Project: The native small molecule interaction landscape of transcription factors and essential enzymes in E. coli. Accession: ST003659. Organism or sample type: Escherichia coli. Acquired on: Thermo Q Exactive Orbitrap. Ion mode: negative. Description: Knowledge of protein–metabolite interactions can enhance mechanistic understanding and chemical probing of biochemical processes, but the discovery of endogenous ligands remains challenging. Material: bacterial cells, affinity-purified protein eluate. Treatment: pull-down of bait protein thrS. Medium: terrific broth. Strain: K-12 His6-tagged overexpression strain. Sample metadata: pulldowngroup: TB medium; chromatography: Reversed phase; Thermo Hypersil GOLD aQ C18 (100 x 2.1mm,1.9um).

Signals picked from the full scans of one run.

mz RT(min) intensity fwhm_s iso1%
336.912 1.13 2.5e5 14 -
719.094 1.13 2.4e5 6 -
780.760 1.13 2.3e5 10 -
914.685 1.13 2.0e5 9 -
886.727 1.13 2.0e5 7 -
444.894 1.13 1.9e5 10 -
985.328 1.13 1.8e5 13 -
164.954 1.13 1.8e5 26 -
228.931 1.15 1.7e7 25 -
184.967 1.15 1.9e6 39 -
312.914 1.15 1.8e6 22 -
314.899 1.15 6.6e5 16 -
767.735 1.15 5.4e5 14 43
820.716 1.15 4.1e5 12 -
853.703 1.15 3.8e5 13 49
343.896 1.15 3.5e5 16 -
895.699 1.15 3.0e5 12 136
381.879 1.15 2.9e5 15 -
879.363 1.15 2.0e5 6 -
484.849 1.17 6.1e5 22 -
661.771 1.17 5.6e5 16 -
396.861 1.17 3.6e5 15 -
354.892 1.17 2.6e5 15 -
389.877 1.17 2.6e5 15 -
230.935 1.17 2.6e5 26 -
237.931 1.17 1.9e5 16 -
354.877 1.17 1.5e5 9 -
188.938 1.19 4.1e6 28 -
401.369 1.19 7.7e5 17 -
555.806 1.19 5.4e5 17 53
441.863 1.19 4.1e5 19 -
590.814 1.19 3.7e5 19 -
642.776 1.19 3.1e5 14 -
227.947 1.19 2.1e5 15 -
370.872 1.19 2.1e5 21 -
270.928 1.19 1.5e5 19 -
162.959 1.21 1.6e7 27 -
206.949 1.21 1.7e6 28 -
202.952 1.21 1.3e6 26 -
229.934 1.21 4.7e5 25 -
272.921 1.21 4.2e5 28 -
277.924 1.21 3.6e5 16 -
187.954 1.21 2.5e5 14 -
119.052 1.21 2.4e5 19 -
436.844 1.21 2.3e5 19 -
394.851 1.21 2.1e5 10 -
630.784 1.21 1.7e5 12 -
399.883 1.21 1.7e5 11 -
816.709 1.21 1.5e5 8 -
134.893 1.23 5.0e6 21 -
136.890 1.23 1.6e6 21 -
132.899 1.23 2.7e5 19 -
376.864 1.23 2.6e5 22 -
449.843 1.23 2.2e5 12 -
293.919 1.23 2.1e5 15 -
137.890 1.23 2.0e5 19 -
264.908 1.23 1.8e5 22 -
230.927 1.23 1.6e5 16 -
135.893 1.25 5.6e5 21 -
460.823 1.25 1.7e5 9 -
166.039 1.26 1.6e5 21 -
149.008 1.28 3.0e5 34 -
171.959 1.28 2.4e5 20 -
164.963 1.28 1.8e5 26 -
165.040 1.30 1.4e6 21 -
163.962 1.30 2.2e5 26 -
125.899 1.30 1.5e5 8 -
224.915 1.34 2.2e5 32 -
165.076 1.36 1.5e5 34 -
200.092 1.46 1.9e5 23 -
156.029 1.46 1.5e5 25 -
130.050 1.75 2.9e5 418 -
204.912 1.94 3.5e5 28 -
350.870 1.94 2.7e5 26 -
416.841 1.94 2.2e5 29 -
244.905 1.98 5.0e5 24 3
178.933 1.98 3.2e5 27 -
310.877 1.98 2.6e5 23 -
198.040 3.39 3.1e5 14 8
170.081 3.45 5.2e5 22 9
277.129 3.45 2.9e5 23 -
126.091 3.45 2.0e5 20 9
168.029 3.45 1.6e5 26 -
152.034 3.56 2.8e5 14 8
228.123 3.69 3.0e5 12 12
140.107 4.05 2.2e5 18 7
184.097 4.07 6.3e5 19 10
243.160 4.22 1.7e5 8 16
193.099 4.82 2.2e5 8 9
133.013 5.07 1.9e5 169 -
172.957 5.09 9.1e5 214 -
170.978 5.09 2.6e5 270 -
216.853 5.20 2.6e5 27 -
242.176 5.22 1.2e6 6 15
133.068 5.31 4.8e5 16 5
119.052 5.33 2.3e5 24 -
159.083 5.67 6.7e5 20 8
228.931 5.67 2.0e5 43 -
162.959 5.77 2.1e5 50 -
167.052 5.98 2.4e5 105 -
125.899 5.98 1.6e5 38 -
177.076 6.01 1.6e5 281 -
157.122 6.09 1.6e6 16 10
154.946 6.13 5.1e5 211 -
165.018 6.24 1.5e5 375 -
194.905 6.34 4.7e6 139 -
195.905 6.34 7.6e5 139 8
272.883 6.34 7.3e5 58 -
192.910 6.34 2.4e5 69 -
227.165 6.34 2.2e5 9 16
196.902 6.34 1.9e5 70 -
273.883 6.34 1.5e5 44 -
171.138 6.51 8.8e5 11 10
293.176 6.51 7.2e5 11 21
309.170 6.53 1.6e5 9 17
238.869 6.55 6.0e5 62 -
237.871 6.55 5.9e5 62 -
234.872 6.55 5.2e5 61 -
236.870 6.55 3.3e5 62 -
240.870 6.57 8.5e5 62 -
242.872 6.57 3.2e5 62 -
239.871 6.57 3.1e5 62 -
316.191 6.63 1.5e5 12 25
185.154 6.69 2.4e5 11 -
120.065 6.71 2.5e5 430 -
313.238 6.71 1.8e5 7 -
221.121 6.78 1.7e6 5 11
447.134 6.80 4.0e5 5 21
318.207 6.84 5.5e6 6 20
193.071 6.84 1.2e6 9 5
418.132 6.84 3.5e5 6 -
125.899 6.84 1.9e5 24 -
165.040 6.86 2.3e6 11 4
199.169 6.86 2.0e6 6 12
149.008 6.86 5.1e5 11 -
166.039 6.86 2.5e5 10 -
179.055 6.86 2.0e5 9 -
412.966 6.86 1.7e5 11 -
279.917 6.90 4.1e5 6 -
270.207 6.90 2.0e5 7 -
161.893 6.92 3.6e5 106 -
350.897 6.92 2.5e5 5 -
348.899 6.92 2.0e5 5 -
444.972 6.92 1.6e5 5 -
299.259 6.98 2.1e5 7 16
123.901 7.00 6.4e5 100 -
213.185 7.00 4.4e5 10 16
118.926 7.00 3.1e5 91 -
125.899 7.00 2.1e5 18 -
121.065 7.02 5.0e5 19 10
494.969 7.04 2.4e5 6 -
156.894 7.06 5.2e5 107 -
160.892 7.08 6.2e5 114 -
158.892 7.08 3.5e5 102 -
161.912 7.08 2.0e5 67 -
339.290 7.08 1.5e5 6 -
162.892 7.11 9.1e5 108 -
227.201 7.15 1.0e7 6 15
341.280 7.15 1.6e5 6 -
346.238 7.17 6.1e5 5 -
184.983 7.19 1.4e6 5 -
226.181 7.19 3.6e5 11 -
159.893 7.21 5.8e5 115 -
212.074 7.21 3.6e5 445 -
361.205 7.21 2.1e5 5 -
179.055 7.21 2.0e5 8 -
164.894 7.23 3.9e5 107 -
125.899 7.23 1.6e5 7 -
239.059 7.25 4.3e6 7 2
297.152 7.25 2.7e6 8 18
223.028 7.25 2.4e6 7 4
240.058 7.25 5.8e5 7 -
224.027 7.25 3.2e5 7 -
253.217 7.25 2.8e5 8 -
265.147 7.27 9.5e7 6 13
648.418 7.27 1.2e6 5 34
365.072 7.27 1.1e6 6 19
594.962 7.27 2.2e5 6 -
553.284 7.27 2.2e5 6 -
408.206 7.27 1.6e5 5 -
241.217 7.29 3.5e6 8 16
409.259 7.29 2.1e5 6 -
265.108 7.33 1.1e6 5 14
145.049 7.33 3.7e5 7 -
385.165 7.33 3.7e5 5 24
431.170 7.33 3.6e5 5 -
453.285 7.33 1.8e5 6 -
119.049 7.33 1.5e5 5 -
134.893 7.35 3.2e6 35 -
321.174 7.35 1.6e6 5 -
194.905 7.35 1.5e6 13 -
136.890 7.35 1.0e6 35 -
216.853 7.35 6.0e5 33 -
272.883 7.35 4.5e5 5 17
135.893 7.35 3.8e5 35 -
125.899 7.35 2.5e5 11 -
165.073 7.35 2.3e5 28 -
195.905 7.35 2.3e5 12 -
397.332 7.35 1.8e5 6 -
294.830 7.35 1.6e5 23 30
